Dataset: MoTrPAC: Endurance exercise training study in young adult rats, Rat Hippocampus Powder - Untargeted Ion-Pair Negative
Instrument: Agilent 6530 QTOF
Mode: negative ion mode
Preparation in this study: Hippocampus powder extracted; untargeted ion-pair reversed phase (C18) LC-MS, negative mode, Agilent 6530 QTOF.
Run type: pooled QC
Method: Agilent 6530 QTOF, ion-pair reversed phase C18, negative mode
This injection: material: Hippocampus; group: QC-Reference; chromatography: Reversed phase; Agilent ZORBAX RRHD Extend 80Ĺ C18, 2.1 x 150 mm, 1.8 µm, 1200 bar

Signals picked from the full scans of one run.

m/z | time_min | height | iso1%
683.143 | 6.80 | 3.3e3 | -
469.061 | 6.80 | 2.6e3 | -
639.117 | 6.80 | 2.5e3 | 27
745.142 | 6.80 | 2.4e3 | -
355.098 | 6.80 | 2.3e3 | -
103.041 | 6.82 | 3.8e3 | -
349.082 | 6.82 | 2.6e3 | -
180.842 | 6.87 | 2.6e3 | -
999.924 | 6.87 | 2.3e3 | -
745.106 | 7.17 | 4.0e3 | 36
802.022 | 7.17 | 2.8e3 | 46
662.102 | 7.18 | 1.0e5 | 22
540.054 | 7.18 | 5.8e4 | 17
760.075 | 7.18 | 8.2e3 | 26
644.039 | 7.18 | 8.1e3 | 31
720.054 | 7.18 | 5.6e3 | 32
993.658 | 7.18 | 5.5e3 | 75
762.029 | 7.18 | 4.3e3 | -
1004.648 | 7.18 | 3.9e3 | 29
726.042 | 7.18 | 3.9e3 | 28
747.079 | 7.18 | 3.3e3 | 35
1015.641 | 7.18 | 2.3e3 | -
576.032 | 7.18 | 2.3e3 | -
698.079 | 7.18 | 2.3e3 | 31
744.105 | 7.20 | 1.7e4 | 29
684.084 | 7.20 | 1.5e4 | 31
562.036 | 7.20 | 5.2e3 | 27
725.097 | 7.20 | 2.9e3 | -
146.966 | 7.28 | 1.2e4 | -
505.001 | 7.36 | 4.5e3 | -
422.998 | 7.41 | 3.2e3 | -
580.987 | 7.41 | 2.3e3 | -
187.982 | 7.53 | 2.4e3 | -
132.924 | 7.56 | 2.3e3 | -
130.945 | 7.58 | 7.9e3 | -
1051.946 | 7.68 | 2.3e3 | -
587.003 | 7.70 | 4.4e3 | -
669.005 | 7.70 | 2.6e3 | -
463.012 | 7.71 | 2.8e3 | -
422.998 | 7.75 | 3.4e3 | -
647.065 | 7.88 | 3.4e3 | 39
1084.144 | 8.53 | 1.1e4 | 45
431.033 | 8.53 | 4.2e3 | 23
1011.310 | 8.53 | 2.4e3 | -
693.119 | 8.55 | 5.8e4 | 28
715.101 | 8.55 | 1.9e4 | 30
1062.163 | 8.55 | 1.4e4 | 35
1040.181 | 8.55 | 1.3e4 | 43
346.056 | 8.55 | 1.2e4 | 15
800.077 | 8.55 | 5.5e3 | 39
708.137 | 8.55 | 4.6e3 | -
885.056 | 8.55 | 3.1e3 | 29
737.083 | 8.55 | 2.8e3 | -
445.981 | 8.55 | 2.8e3 | -
532.043 | 8.55 | 2.6e3 | 28
450.040 | 8.55 | 2.3e3 | -
565.166 | 8.55 | 2.3e3 | -
146.966 | 8.56 | 9.1e3 | -
428.058 | 8.56 | 4.5e3 | 28
1169.121 | 8.56 | 3.6e3 | 43
510.061 | 8.56 | 3.4e3 | 20
516.011 | 8.56 | 2.3e3 | -
649.094 | 9.03 | 5.0e3 | 34
677.091 | 9.03 | 3.0e3 | -
611.146 | 9.06 | 3.8e5 | 27
633.127 | 9.06 | 7.2e4 | 25
655.109 | 9.06 | 1.7e4 | 30
711.071 | 9.06 | 3.7e3 | 47
740.086 | 9.08 | 3.4e3 | -
958.207 | 9.08 | 2.7e3 | 58
844.359 | 9.08 | 2.5e3 | -
762.069 | 9.08 | 2.2e3 | 42
773.198 | 9.09 | 2.1e4 | 32
554.124 | 9.09 | 5.7e3 | -
795.180 | 9.11 | 6.2e3 | 30
629.136 | 9.23 | 1.3e4 | 26
714.112 | 9.24 | 3.2e3 | 27
565.048 | 9.36 | 5.6e4 | 19
587.030 | 9.36 | 1.4e4 | 17
1153.084 | 9.36 | 4.8e3 | 39
669.032 | 9.36 | 2.4e3 | 26
1194.111 | 9.38 | 1.3e4 | 46
1172.129 | 9.38 | 9.8e3 | 32
672.008 | 9.38 | 4.1e3 | 23
1131.103 | 9.38 | 2.9e3 | 34
606.075 | 9.39 | 2.3e5 | 21
628.057 | 9.39 | 4.1e4 | 24
713.034 | 9.39 | 1.0e4 | 21
710.058 | 9.39 | 4.8e3 | 23
882.989 | 9.39 | 2.6e3 | 26
924.266 | 9.39 | 2.3e3 | 41
798.012 | 9.41 | 4.5e3 | 31
691.051 | 9.41 | 3.9e3 | 19
558.065 | 9.64 | 1.0e4 | 20
61.989 | 9.78 | 5.3e3 | -
742.068 | 9.79 | 3.9e3 | 35
664.117 | 9.86 | 9.3e3 | 24
686.100 | 9.88 | 2.4e3 | 31
426.022 | 9.93 | 4.8e3 | 14
875.032 | 9.93 | 3.0e3 | 25
853.051 | 9.93 | 2.4e3 | -
982.991 | 10.16 | 9.8e4 | 22
980.016 | 10.16 | 7.9e4 | 24
1051.948 | 10.16 | 2.3e3 | -
146.966 | 10.51 | 1.2e4 | -
408.130 | 10.52 | 7.3e3 | 25
345.135 | 10.52 | 4.4e3 | -
445.060 | 10.52 | 3.7e3 | 38
691.277 | 10.54 | 2.0e4 | 44
713.258 | 10.54 | 1.1e4 | 43
795.261 | 10.54 | 7.3e3 | 63
798.237 | 10.54 | 6.5e3 | 41
430.112 | 10.54 | 6.3e3 | 28
1081.382 | 10.54 | 4.7e3 | 67
509.141 | 10.54 | 4.3e3 | 27
600.067 | 10.54 | 3.5e3 | 25
515.090 | 10.54 | 3.4e3 | 19
877.264 | 10.54 | 2.8e3 | 54
883.214 | 10.54 | 2.8e3 | 60
427.138 | 10.56 | 5.5e3 | 29
968.191 | 10.56 | 2.5e3 | 50
685.044 | 10.56 | 2.4e3 | 31
784.150 | 10.72 | 3.6e3 | 46
194.989 | 11.21 | 2.5e3 | -
178.977 | 11.22 | 2.4e3 | -
326.193 | 11.27 | 6.9e3 | -
130.944 | 11.27 | 5.8e3 | -
132.924 | 11.29 | 2.5e3 | -
911.763 | 11.36 | 3.2e3 | -
1081.720 | 11.36 | 2.6e3 | -
996.742 | 11.37 | 3.1e3 | -
826.787 | 11.37 | 3.1e3 | -
1166.696 | 11.37 | 2.4e3 | -
656.831 | 11.39 | 2.3e3 | -
212.980 | 11.67 | 3.6e3 | -
124.984 | 11.79 | 5.8e3 | -
399.323 | 11.91 | 5.8e3 | 28
402.297 | 11.91 | 5.7e3 | 25
339.301 | 11.92 | 2.3e3 | -
244.985 | 11.97 | 2.3e3 | -
59.015 | 12.25 | 2.6e3 | -
463.013 | 12.25 | 2.3e3 | -
225.927 | 12.34 | 2.6e3 | -
124.984 | 13.00 | 4.3e3 | -
514.285 | 13.44 | 5.4e3 | -
555.353 | 13.45 | 2.6e3 | 30
633.034 | 13.45 | 2.4e3 | -
473.218 | 13.47 | 1.4e4 | 24
558.327 | 13.47 | 5.9e3 | 29
59.015 | 13.47 | 5.2e3 | -
751.043 | 13.50 | 2.3e3 | -
448.174 | 13.63 | 2.9e3 | -
835.052 | 13.63 | 2.3e3 | 64
1166.696 | 13.65 | 2.8e3 | -
843.059 | 13.65 | 2.5e3 | -
537.343 | 13.73 | 5.3e3 | 42
401.898 | 13.73 | 2.8e3 | -
797.046 | 13.73 | 2.3e3 | -
757.525 | 13.75 | 3.0e3 | -
542.334 | 13.77 | 2.9e5 | 33
539.359 | 13.77 | 2.4e5 | 34
61.989 | 13.77 | 9.2e4 | -
1019.703 | 13.77 | 1.5e4 | 60
146.966 | 13.77 | 9.5e3 | -
515.314 | 13.77 | 5.8e3 | 25
621.362 | 13.77 | 4.7e3 | 40
141.017 | 13.77 | 4.1e3 | -
525.343 | 13.77 | 3.8e3 | 54
995.659 | 13.77 | 2.4e3 | -
765.045 | 13.78 | 2.3e3 | -
796.496 | 13.78 | 2.3e3 | 50
838.544 | 13.80 | 5.2e3 | 47
525.271 | 13.80 | 2.8e3 | -
982.991 | 13.82 | 1.1e5 | 22
980.017 | 13.82 | 7.6e4 | 23
868.064 | 13.87 | 2.3e3 | -
407.279 | 13.88 | 2.4e3 | 40
367.212 | 13.90 | 2.7e3 | -
411.249 | 13.98 | 2.8e3 | -
571.854 | 14.00 | 2.5e3 | -
656.831 | 14.03 | 3.4e3 | -
1081.717 | 14.12 | 4.3e3 | -
467.287 | 14.12 | 3.2e3 | -
741.809 | 14.18 | 3.6e3 | -
996.741 | 14.22 | 4.8e3 | -
911.763 | 14.22 | 4.5e3 | -
553.302 | 14.22 | 4.2e3 | 33
826.786 | 14.23 | 3.8e3 | -
1038.027 | 14.23 | 2.7e3 | -
1166.695 | 14.27 | 4.1e3 | -
470.261 | 14.30 | 1.1e4 | -
953.044 | 14.30 | 2.5e3 | -
471.264 | 14.37 | 4.0e3 | -
572.311 | 14.37 | 4.0e3 | -
389.309 | 14.37 | 3.1e3 | -
484.278 | 14.37 | 2.8e3 | -
976.981 | 14.37 | 2.7e3 | -
379.157 | 14.37 | 2.3e3 | -
470.261 | 14.50 | 8.9e3 | -
389.309 | 14.52 | 4.5e3 | 29
484.276 | 14.52 | 3.9e3 | -
1038.025 | 14.52 | 2.8e3 | 36
467.286 | 14.52 | 2.3e3 | -
581.333 | 14.57 | 5.6e3 | -
572.312 | 14.58 | 5.0e3 | -
651.079 | 14.62 | 1.0e4 | 31
906.012 | 14.62 | 6.2e3 | 24
1155.192 | 14.62 | 2.6e3 | -
985.236 | 14.63 | 4.0e3 | 40
1070.212 | 14.63 | 2.8e3 | 47
311.169 | 14.65 | 8.0e4 | 17
566.101 | 14.65 | 1.0e4 | 22
736.056 | 14.65 | 7.5e3 | 35
301.166 | 14.65 | 6.5e3 | 28
623.344 | 14.65 | 5.9e3 | 51
900.258 | 14.65 | 5.4e3 | 39
361.187 | 14.65 | 5.3e3 | 34
990.990 | 14.65 | 4.9e3 | 31
1075.972 | 14.65 | 4.1e3 | -
824.554 | 14.65 | 3.2e3 | -
575.373 | 14.67 | 3.0e4 | 39
421.227 | 14.67 | 2.7e4 | 23
481.124 | 14.67 | 1.1e4 | 30
645.326 | 14.67 | 6.8e3 | 52
821.033 | 14.67 | 6.6e3 | -
730.303 | 14.67 | 5.8e3 | 38
393.171 | 14.67 | 5.5e3 | 23
815.281 | 14.67 | 5.3e3 | 45
1160.946 | 14.67 | 3.5e3 | -
506.203 | 14.67 | 2.8e3 | -
478.150 | 14.67 | 2.3e3 | -
396.146 | 14.68 | 1.7e4 | 26
557.428 | 14.68 | 3.1e3 | -
734.413 | 14.68 | 2.6e3 | 48
489.366 | 14.68 | 2.4e3 | -
567.354 | 14.73 | 4.1e3 | 55
619.290 | 14.75 | 1.2e4 | 45
704.267 | 14.75 | 3.6e3 | 34
529.293 | 14.75 | 2.8e3 | -
325.185 | 14.83 | 8.3e4 | 27
589.389 | 14.83 | 2.5e4 | 37
410.162 | 14.83 | 1.4e4 | -
580.117 | 14.83 | 9.1e3 | -
293.179 | 14.83 | 6.5e3 | -
835.050 | 14.83 | 5.8e3 | 29
1005.005 | 14.83 | 4.3e3 | -
673.358 | 14.83 | 3.6e3 | 54
1174.961 | 14.83 | 3.3e3 | -
555.306 | 14.85 | 5.9e3 | 37
407.187 | 14.85 | 5.1e3 | -
653.301 | 14.85 | 4.7e3 | 43
651.377 | 14.85 | 3.8e3 | -
557.384 | 14.85 | 3.3e3 | 35
750.072 | 14.88 | 6.7e3 | 26
59.014 | 14.88 | 4.6e3 | -
552.332 | 14.88 | 4.0e3 | 32
411.165 | 14.88 | 3.7e3 | -
1089.985 | 14.88 | 3.5e3 | 32
928.291 | 14.88 | 2.7e3 | 54
495.140 | 14.90 | 9.7e3 | 25
665.095 | 14.90 | 8.5e3 | 29
609.365 | 14.90 | 5.8e3 | 51
843.313 | 14.90 | 3.4e3 | 53
494.332 | 14.90 | 2.7e3 | 51
920.027 | 14.92 | 4.7e3 | -
758.335 | 14.92 | 3.2e3 | 38
844.518 | 14.92 | 2.5e3 | -
524.279 | 14.93 | 2.2e3 | 37
629.322 | 14.95 | 7.1e3 | 38
626.347 | 14.95 | 6.1e3 | 45
496.313 | 14.95 | 4.2e3 | -
494.298 | 14.95 | 3.3e3 | -
868.517 | 14.97 | 5.5e3 | 51
953.495 | 14.97 | 3.0e3 | 54
585.256 | 14.97 | 3.0e3 | 37
1038.472 | 14.97 | 2.3e3 | 52
605.321 | 14.98 | 7.0e4 | 32
602.347 | 14.98 | 4.7e4 | 33
500.279 | 14.98 | 1.2e4 | 25
690.299 | 14.98 | 1.1e4 | 38
860.254 | 14.98 | 8.8e3 | 36
775.276 | 14.98 | 6.9e3 | 35
945.231 | 14.98 | 6.3e3 | 37
687.325 | 14.98 | 4.7e3 | 36
684.350 | 14.98 | 4.3e3 | 45
1148.653 | 14.98 | 3.9e3 | 61
1030.208 | 14.98 | 3.9e3 | 46
1115.186 | 14.98 | 3.9e3 | 31
571.292 | 14.98 | 3.7e3 | -
570.327 | 14.98 | 2.4e3 | -
718.417 | 15.02 | 1.6e4 | 40
655.421 | 15.02 | 6.3e3 | 55
1124.651 | 15.02 | 5.1e3 | 65
543.306 | 15.02 | 2.4e3 | -
578.347 | 15.03 | 5.8e4 | 35
663.324 | 15.03 | 5.7e3 | 35
476.279 | 15.03 | 3.4e3 | 42
844.516 | 15.03 | 2.6e3 | 56
581.321 | 15.05 | 8.6e4 | 29
339.200 | 15.05 | 3.1e4 | 24
666.298 | 15.05 | 1.4e4 | 28
836.253 | 15.05 | 1.1e4 | 31
603.404 | 15.05 | 7.8e3 | 37
660.349 | 15.05 | 7.4e3 | 34
751.276 | 15.05 | 7.0e3 | 34
1006.209 | 15.05 | 5.9e3 | 33
1100.652 | 15.05 | 5.9e3 | 46
858.533 | 15.05 | 4.8e3 | 59
1185.630 | 15.05 | 3.2e3 | 69
362.237 | 15.05 | 2.8e3 | -
921.231 | 15.07 | 7.9e3 | 34
424.178 | 15.07 | 5.6e3 | 20
594.133 | 15.07 | 3.1e3 | 40
1176.163 | 15.07 | 3.0e3 | 33
597.305 | 15.07 | 2.8e3 | -
509.155 | 15.07 | 2.7e3 | 47
943.510 | 15.07 | 2.4e3 | 60
698.287 | 15.08 | 2.0e4 | 43
1091.185 | 15.08 | 4.4e3 | 31
679.110 | 15.08 | 3.2e3 | 25
695.312 | 15.10 | 1.9e4 | 40
595.385 | 15.12 | 9.6e3 | 40
631.337 | 15.12 | 2.5e3 | 45
522.284 | 15.13 | 6.1e3 | 33
636.353 | 15.13 | 2.3e3 | -
554.302 | 15.15 | 1.7e4 | 30
996.741 | 15.20 | 4.3e3 | -
741.809 | 15.20 | 3.8e3 | -
911.764 | 15.21 | 3.9e3 | -
383.221 | 15.21 | 2.4e3 | -
607.336 | 15.23 | 5.2e3 | 45
527.338 | 15.23 | 4.7e3 | 32
1081.719 | 15.23 | 4.4e3 | -
1166.695 | 15.23 | 3.3e3 | -
656.832 | 15.23 | 2.8e3 | -
549.321 | 15.23 | 2.6e3 | 42
469.284 | 15.23 | 2.4e3 | -
571.854 | 15.23 | 2.3e3 | -
544.328 | 15.25 | 9.5e3 | 34
583.336 | 15.25 | 5.6e3 | -
826.786 | 15.25 | 3.9e3 | -
255.233 | 15.25 | 3.6e3 | -
524.318 | 15.25 | 3.5e3 | -
604.363 | 15.25 | 3.0e3 | -
277.218 | 15.28 | 1.3e4 | 20
452.279 | 15.28 | 1.2e4 | 23
362.196 | 15.28 | 5.5e3 | 20
359.221 | 15.28 | 5.1e3 | 26
441.222 | 15.28 | 3.2e3 | -
444.198 | 15.28 | 2.9e3 | -
577.423 | 15.28 | 2.8e3 | 49
146.966 | 15.30 | 3.3e4 | -
772.550 | 15.30 | 1.9e4 | 53
947.609 | 15.30 | 3.0e3 | 68
537.256 | 15.30 | 2.8e3 | 38
527.409 | 15.30 | 2.6e3 | -
1153.166 | 15.30 | 2.6e3 | -
854.554 | 15.30 | 2.5e3 | 57
857.527 | 15.30 | 2.5e3 | -
557.321 | 15.31 | 2.3e5 | 27
554.347 | 15.31 | 2.0e5 | 32
1052.653 | 15.31 | 4.2e4 | 58
642.299 | 15.31 | 2.8e4 | 29
812.254 | 15.31 | 2.0e4 | 32
1137.631 | 15.31 | 2.0e4 | 57
636.350 | 15.31 | 1.9e4 | 32
639.324 | 15.31 | 1.9e4 | 30
722.535 | 15.31 | 9.9e3 | 44
1049.678 | 15.31 | 9.5e3 | 64
227.202 | 15.31 | 5.8e3 | 22
721.327 | 15.31 | 4.5e3 | 42
480.310 | 15.31 | 4.4e3 | -
724.302 | 15.31 | 4.1e3 | 29
1134.656 | 15.31 | 3.8e3 | 50
540.334 | 15.31 | 3.1e3 | -
718.353 | 15.31 | 2.9e3 | 48
312.178 | 15.31 | 2.5e3 | -
897.231 | 15.33 | 1.5e4 | 32
727.276 | 15.33 | 1.4e4 | 33
982.209 | 15.35 | 1.2e4 | 32
550.334 | 15.35 | 2.5e3 | 48
1067.186 | 15.36 | 9.3e3 | 32
1152.163 | 15.36 | 6.0e3 | -
143.992 | 15.36 | 2.5e3 | -
973.626 | 15.38 | 2.3e3 | 67
478.294 | 15.41 | 1.1e4 | 27
1078.669 | 15.41 | 5.6e3 | 62
563.273 | 15.41 | 3.0e3 | -
662.366 | 15.41 | 2.9e3 | 44
583.337 | 15.43 | 4.8e4 | 32
580.362 | 15.43 | 3.1e4 | 37
838.270 | 15.43 | 7.4e3 | 40
748.550 | 15.43 | 7.0e3 | 44
753.291 | 15.43 | 4.7e3 | 33
1008.223 | 15.43 | 3.9e3 | 35
665.341 | 15.43 | 3.9e3 | 35
774.566 | 15.43 | 3.8e3 | 75
1163.645 | 15.43 | 3.5e3 | 69
253.218 | 15.45 | 1.7e4 | 21
668.315 | 15.45 | 8.9e3 | 30
